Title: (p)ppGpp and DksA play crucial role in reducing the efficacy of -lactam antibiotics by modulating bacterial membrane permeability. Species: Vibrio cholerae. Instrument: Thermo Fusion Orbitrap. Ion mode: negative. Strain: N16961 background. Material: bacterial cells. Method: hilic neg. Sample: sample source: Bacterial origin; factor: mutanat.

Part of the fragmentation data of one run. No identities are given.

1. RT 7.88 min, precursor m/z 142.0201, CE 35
Intense (over 50%):
59.0135
Moderate (10 to 50%):
60.0168

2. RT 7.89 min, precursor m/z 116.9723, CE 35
Intense (over 50%):
59.0135
Moderate (10 to 50%):
52.9730, 73.0290, 99.9253

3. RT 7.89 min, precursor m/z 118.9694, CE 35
Intense (over 50%):
59.0135

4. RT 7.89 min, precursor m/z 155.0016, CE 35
Intense (over 50%):
59.0135

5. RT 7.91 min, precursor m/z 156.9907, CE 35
Intense (over 50%):
59.0135

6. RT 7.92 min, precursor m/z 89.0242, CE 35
Intense (over 50%):
50.9321, 68.6125, 89.0240
Moderate (10 to 50%):
54.4783, 55.3861, 69.1538, 72.2717, 77.7025, 84.0284

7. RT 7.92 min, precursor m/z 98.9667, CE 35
Intense (over 50%):
59.0135
Moderate (10 to 50%):
60.9927
Faint (up to 10%):
51.0302, 51.7962, 52.7598, 55.3435, 70.4164, 83.8118, 88.3527, 88.6582

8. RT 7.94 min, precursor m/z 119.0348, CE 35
Intense (over 50%):
59.0135

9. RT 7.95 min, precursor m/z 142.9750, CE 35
Intense (over 50%):
59.0135
Faint (up to 10%):
60.0168, 61.0177, 99.0060

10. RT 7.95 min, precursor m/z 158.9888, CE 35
Intense (over 50%):
59.0135
Faint (up to 10%):
61.0175

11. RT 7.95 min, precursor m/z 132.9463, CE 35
Intense (over 50%):
59.0133, 71.0134, 115.0031
Moderate (10 to 50%):
61.8909, 65.0138, 88.1096

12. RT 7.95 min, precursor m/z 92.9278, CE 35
Intense (over 50%):
65.0140
Moderate (10 to 50%):
59.0134, 84.7162, 90.6031

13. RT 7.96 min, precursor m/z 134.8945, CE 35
Intense (over 50%):
134.8940
Moderate (10 to 50%):
68.9155, 99.9255, 107.0356, 117.1334, 128.1024

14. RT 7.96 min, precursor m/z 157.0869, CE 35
Intense (over 50%):
59.0135

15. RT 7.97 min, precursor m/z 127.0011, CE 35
Intense (over 50%):
59.0135

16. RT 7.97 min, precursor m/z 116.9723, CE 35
Intense (over 50%):
59.0135, 73.0290
Moderate (10 to 50%):
99.9252, 114.9563

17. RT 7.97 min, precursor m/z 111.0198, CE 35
Intense (over 50%):
111.0194
Moderate (10 to 50%):
64.7643, 64.7663, 74.6558, 80.4127, 92.7005, 104.5299

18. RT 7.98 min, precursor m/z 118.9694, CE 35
Intense (over 50%):
59.0135

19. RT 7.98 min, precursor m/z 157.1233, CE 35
Intense (over 50%):
59.0135

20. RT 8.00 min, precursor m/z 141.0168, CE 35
Intense (over 50%):
59.0135

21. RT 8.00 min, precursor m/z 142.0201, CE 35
Intense (over 50%):
59.0135
Moderate (10 to 50%):
60.0168

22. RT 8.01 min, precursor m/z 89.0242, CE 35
Intense (over 50%):
85.6742, 89.0239
Moderate (10 to 50%):
50.4397, 54.3576, 56.5744, 60.5686, 74.0943, 80.6247, 83.1869, 86.6633

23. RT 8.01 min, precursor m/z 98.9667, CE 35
Intense (over 50%):
59.0135
Moderate (10 to 50%):
60.9928
Faint (up to 10%):
54.4683, 80.1362, 80.3310

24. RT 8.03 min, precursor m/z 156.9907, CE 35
Intense (over 50%):
59.0135

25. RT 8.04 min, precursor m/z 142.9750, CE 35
Intense (over 50%):
59.0135
Faint (up to 10%):
60.0169, 61.0175, 99.0059

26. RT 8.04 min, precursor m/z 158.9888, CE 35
Intense (over 50%):
59.0135
Faint (up to 10%):
61.0177

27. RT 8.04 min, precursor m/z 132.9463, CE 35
Intense (over 50%):
59.0133, 115.0031
Moderate (10 to 50%):
50.0763, 65.0712, 71.0133, 116.9527

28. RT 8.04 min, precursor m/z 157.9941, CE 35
Intense (over 50%):
59.0135
Moderate (10 to 50%):
60.0168

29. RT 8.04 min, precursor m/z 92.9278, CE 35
Intense (over 50%):
51.0302, 59.0133, 65.0141, 73.9833
Moderate (10 to 50%):
56.0696

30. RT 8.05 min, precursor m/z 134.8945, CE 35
Intense (over 50%):
134.8941
Moderate (10 to 50%):
59.0134, 99.9252, 101.0624, 101.1286

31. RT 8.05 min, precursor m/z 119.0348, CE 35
Intense (over 50%):
59.0135

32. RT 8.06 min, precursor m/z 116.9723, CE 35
Intense (over 50%):
59.0135, 73.0290
Moderate (10 to 50%):
99.9251, 113.9365

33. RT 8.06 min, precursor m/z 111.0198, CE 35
Intense (over 50%):
111.0194
Moderate (10 to 50%):
66.9505, 83.9302, 98.1030

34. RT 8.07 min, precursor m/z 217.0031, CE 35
Intense (over 50%):
59.0135
Moderate (10 to 50%):
94.9245, 153.9069, 174.9917

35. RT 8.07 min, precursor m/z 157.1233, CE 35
Intense (over 50%):
59.0135

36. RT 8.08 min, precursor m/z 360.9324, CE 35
Intense (over 50%):
59.0135, 141.0164
Moderate (10 to 50%):
85.0208, 97.8715
Faint (up to 10%):
53.0231, 55.9705, 283.8658

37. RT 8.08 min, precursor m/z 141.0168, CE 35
Intense (over 50%):
59.0135

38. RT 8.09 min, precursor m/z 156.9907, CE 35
Intense (over 50%):
59.0135

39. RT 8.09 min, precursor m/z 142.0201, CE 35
Intense (over 50%):
59.0135
Moderate (10 to 50%):
60.0168

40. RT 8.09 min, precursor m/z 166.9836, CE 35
Intense (over 50%):
120.9411, 138.9519, 148.9724, 166.9829
Moderate (10 to 50%):
120.1464, 125.0311, 128.1722, 131.1743, 150.9818

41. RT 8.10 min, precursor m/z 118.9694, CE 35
Intense (over 50%):
59.0135

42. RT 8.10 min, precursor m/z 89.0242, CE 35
Intense (over 50%):
89.0239
Moderate (10 to 50%):
53.3046, 53.3485, 73.2463, 73.6722

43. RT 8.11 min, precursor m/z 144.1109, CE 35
Intense (over 50%):
61.9880
Moderate (10 to 50%):
50.9207, 51.0477, 60.0167, 122.0880

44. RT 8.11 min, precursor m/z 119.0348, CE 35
Intense (over 50%):
59.0135

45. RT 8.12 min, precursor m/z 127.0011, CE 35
Intense (over 50%):
59.0135

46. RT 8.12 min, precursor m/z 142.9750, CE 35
Intense (over 50%):
59.0135
Faint (up to 10%):
60.0168, 61.0177, 99.0058

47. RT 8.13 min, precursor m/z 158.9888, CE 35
Intense (over 50%):
59.0135
Faint (up to 10%):
61.0176

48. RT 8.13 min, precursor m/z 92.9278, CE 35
Intense (over 50%):
65.0141
Moderate (10 to 50%):
55.1124, 70.2468, 74.1092, 79.2812, 87.0753

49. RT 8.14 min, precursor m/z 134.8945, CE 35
Intense (over 50%):
134.8939
Moderate (10 to 50%):
59.0134, 60.9128, 71.0345

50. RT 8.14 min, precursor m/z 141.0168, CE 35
Intense (over 50%):
59.0135

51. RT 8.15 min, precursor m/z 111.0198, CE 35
Intense (over 50%):
111.0194
Moderate (10 to 50%):
50.1750, 51.2779, 55.4367, 58.6011, 79.6115, 85.4874

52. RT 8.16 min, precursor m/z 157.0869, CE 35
Intense (over 50%):
59.0135

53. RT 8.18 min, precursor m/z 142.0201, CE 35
Intense (over 50%):
59.0135
Moderate (10 to 50%):
60.0169

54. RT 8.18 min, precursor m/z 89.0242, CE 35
Intense (over 50%):
80.9295, 89.0240

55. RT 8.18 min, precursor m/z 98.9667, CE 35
Intense (over 50%):
59.0135
Moderate (10 to 50%):
60.9928
Faint (up to 10%):
51.2622, 51.3248, 53.6007, 55.6994, 72.2562, 73.8997, 92.6989, 93.5274

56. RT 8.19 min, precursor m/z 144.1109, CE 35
Intense (over 50%):
61.9880
Moderate (10 to 50%):
60.0168, 70.9324, 101.9643, 137.8655

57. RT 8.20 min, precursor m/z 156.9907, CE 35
Intense (over 50%):
59.0135

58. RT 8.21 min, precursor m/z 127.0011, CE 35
Intense (over 50%):
59.0135
Faint (up to 10%):
59.8842

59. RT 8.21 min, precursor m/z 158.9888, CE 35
Intense (over 50%):
59.0135
Faint (up to 10%):
61.0176

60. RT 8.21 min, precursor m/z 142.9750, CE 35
Intense (over 50%):
59.0135
Faint (up to 10%):
60.0168, 61.0176, 99.0057

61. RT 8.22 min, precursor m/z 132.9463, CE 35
Intense (over 50%):
59.0134
Moderate (10 to 50%):
65.9125, 71.0134, 100.0622, 106.8621, 114.0206, 115.0031

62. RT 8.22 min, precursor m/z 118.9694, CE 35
Intense (over 50%):
59.0135

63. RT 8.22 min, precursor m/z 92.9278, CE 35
Intense (over 50%):
65.0140
Moderate (10 to 50%):
55.0535, 59.9610, 65.9083, 69.0151

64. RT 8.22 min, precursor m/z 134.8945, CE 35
Intense (over 50%):
59.0133, 134.8941
Moderate (10 to 50%):
52.0251, 62.9848, 92.0249

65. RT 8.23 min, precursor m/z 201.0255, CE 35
Intense (over 50%):
59.0135
Moderate (10 to 50%):
69.0305, 78.1030, 140.9056, 141.8764, 144.9015, 195.0878

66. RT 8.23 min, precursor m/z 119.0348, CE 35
Intense (over 50%):
59.0135

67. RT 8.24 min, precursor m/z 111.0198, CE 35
Intense (over 50%):
53.5705, 53.9047, 71.3093, 73.6118, 81.4455, 95.0607, 111.0194

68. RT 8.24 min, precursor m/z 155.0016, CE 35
Intense (over 50%):
59.0135

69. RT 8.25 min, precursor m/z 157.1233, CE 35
Intense (over 50%):
59.0135

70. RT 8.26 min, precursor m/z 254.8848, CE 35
Intense (over 50%):
59.0135
Faint (up to 10%):
116.9719, 156.9901

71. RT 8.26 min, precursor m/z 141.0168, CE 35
Intense (over 50%):
59.0135

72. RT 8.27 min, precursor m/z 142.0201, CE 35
Intense (over 50%):
59.0135
Moderate (10 to 50%):
60.0169

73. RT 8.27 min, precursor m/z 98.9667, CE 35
Intense (over 50%):
59.0135
Moderate (10 to 50%):
60.9928, 75.8901, 89.9561
Faint (up to 10%):
62.9252, 62.9427

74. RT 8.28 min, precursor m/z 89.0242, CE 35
Intense (over 50%):
89.0239
Moderate (10 to 50%):
56.9848, 68.9408, 76.9436

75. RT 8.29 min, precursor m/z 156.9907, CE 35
Intense (over 50%):
59.0135

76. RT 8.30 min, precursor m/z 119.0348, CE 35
Intense (over 50%):
59.0135

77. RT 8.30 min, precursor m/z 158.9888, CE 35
Intense (over 50%):
59.0135

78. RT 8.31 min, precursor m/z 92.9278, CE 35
Intense (over 50%):
55.0431, 62.9087, 65.0139, 65.9980

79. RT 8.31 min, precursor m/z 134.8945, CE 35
Intense (over 50%):
59.0135, 107.0357, 134.8941
Moderate (10 to 50%):
65.0639

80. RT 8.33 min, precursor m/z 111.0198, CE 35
Intense (over 50%):
111.0194
Moderate (10 to 50%):
52.8653, 56.7519, 61.3675, 75.8101, 89.0866, 94.9879, 103.4321

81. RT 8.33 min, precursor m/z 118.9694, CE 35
Intense (over 50%):
59.0135

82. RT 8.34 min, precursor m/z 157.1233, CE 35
Intense (over 50%):
59.0135

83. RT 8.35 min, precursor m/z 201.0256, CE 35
Intense (over 50%):
59.0135
Moderate (10 to 50%):
56.9433, 122.0464, 149.9855, 149.9979, 150.0166, 166.8570

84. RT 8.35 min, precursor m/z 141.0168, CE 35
Intense (over 50%):
59.0135

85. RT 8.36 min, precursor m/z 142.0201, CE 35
Intense (over 50%):
59.0135
Moderate (10 to 50%):
60.0168

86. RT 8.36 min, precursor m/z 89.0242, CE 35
Intense (over 50%):
62.1365, 89.0238
Moderate (10 to 50%):
55.2071, 58.0307, 64.6166

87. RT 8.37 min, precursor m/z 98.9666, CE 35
Intense (over 50%):
59.0136, 60.9926
Moderate (10 to 50%):
50.3096, 53.3725, 54.1355, 55.2914, 60.8676, 61.7334, 65.0324, 68.6821

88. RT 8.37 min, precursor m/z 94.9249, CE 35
Intense (over 50%):
76.9696
Moderate (10 to 50%):
67.0505, 78.0966, 81.8131

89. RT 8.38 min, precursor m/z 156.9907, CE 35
Intense (over 50%):
59.0135

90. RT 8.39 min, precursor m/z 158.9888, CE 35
Intense (over 50%):
59.0135
Faint (up to 10%):
60.0167, 61.0176

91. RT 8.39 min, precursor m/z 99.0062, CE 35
Intense (over 50%):
59.0135
Moderate (10 to 50%):
53.9684, 60.9926, 64.0820

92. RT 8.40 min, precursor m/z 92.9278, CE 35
Intense (over 50%):
59.0135, 63.9185, 65.0140
Moderate (10 to 50%):
61.0819, 77.8962

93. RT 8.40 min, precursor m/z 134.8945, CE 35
Intense (over 50%):
134.8940
Moderate (10 to 50%):
59.0134, 65.9104, 71.8820, 85.1010, 99.9252

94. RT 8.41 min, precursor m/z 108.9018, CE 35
Intense (over 50%):
72.3823, 75.9237, 78.2324

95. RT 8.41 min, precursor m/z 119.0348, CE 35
Intense (over 50%):
59.0135

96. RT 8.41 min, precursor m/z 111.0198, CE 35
Intense (over 50%):
111.0193
Moderate (10 to 50%):
61.3621, 67.4510, 68.3440, 74.3414, 95.2299, 95.6618, 103.2792

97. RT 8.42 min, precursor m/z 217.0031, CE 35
Intense (over 50%):
59.0135
Moderate (10 to 50%):
174.9919, 217.0026
Faint (up to 10%):
58.8155, 69.7303, 91.2056, 112.3802, 121.6868, 153.2538, 186.3790

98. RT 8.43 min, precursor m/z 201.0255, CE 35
Intense (over 50%):
59.0135
Moderate (10 to 50%):
59.9557, 132.0376, 140.1161

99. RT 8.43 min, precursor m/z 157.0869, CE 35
Intense (over 50%):
59.0135

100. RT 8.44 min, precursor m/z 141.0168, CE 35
Intense (over 50%):
59.0135
